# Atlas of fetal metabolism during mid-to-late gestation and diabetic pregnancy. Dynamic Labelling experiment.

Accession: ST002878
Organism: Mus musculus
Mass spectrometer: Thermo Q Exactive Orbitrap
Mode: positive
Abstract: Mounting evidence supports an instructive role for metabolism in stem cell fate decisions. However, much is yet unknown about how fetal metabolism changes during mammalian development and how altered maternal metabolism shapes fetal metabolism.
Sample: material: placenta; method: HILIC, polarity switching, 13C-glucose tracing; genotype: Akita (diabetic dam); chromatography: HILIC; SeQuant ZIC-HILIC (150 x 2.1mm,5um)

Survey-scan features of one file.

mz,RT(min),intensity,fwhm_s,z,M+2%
266.9134,11.68,1.0e4,171,-,-
250.8908,11.68,9.6e3,168,-,-
290.8828,11.68,7.5e3,129,-,-
380.8728,11.68,7.2e3,68,1,-
189.1486,11.68,7.1e3,13,-,-
353.2365,11.68,4.9e3,17,-,-
400.8848,11.68,4.4e3,122,-,-
118.0903,11.68,4.1e3,37,-,-
133.0856,11.68,3.7e3,65,-,-
243.9355,11.68,3.5e3,133,-,-
153.1017,11.68,3.4e3,51,-,-
304.8803,11.68,3.0e3,51,-,-
208.9381,11.68,3.0e3,44,-,-
177.1268,11.68,2.9e3,84,-,-
452.3193,11.68,2.9e3,88,-,-
200.1276,11.68,2.4e3,31,-,-
179.1060,11.68,2.1e3,37,-,-
175.1435,11.74,8.4e3,24,-,-
186.1594,11.74,2.9e3,27,-,-
223.1682,11.74,2.4e3,57,-,-
225.1838,11.74,2.4e3,24,-,-
256.9325,11.74,2.4e3,40,-,-
271.2254,11.74,2.2e3,78,-,-
130.0859,11.80,6.7e4,20,1,-
190.1563,11.80,1.4e4,20,-,-
144.1378,11.80,1.3e4,24,-,-
233.1485,11.80,6.1e3,14,-,-
362.0214,11.80,4.7e3,112,-,-
714.8895,11.80,4.1e3,24,-,-
322.8653,11.80,3.0e3,41,-,-
165.0905,11.80,2.8e3,129,-,-
172.1690,11.80,2.8e3,120,-,-
202.1066,11.80,2.4e3,24,-,-
72.0812,11.85,3.5e4,280,-,-
382.8750,11.85,8.8e3,122,-,-
116.0980,11.85,6.4e3,24,-,-
300.8835,11.85,5.5e3,119,-,-
146.9251,11.85,4.9e3,168,-,-
204.9219,11.85,3.7e3,116,-,-
162.9064,11.85,3.3e3,17,-,-
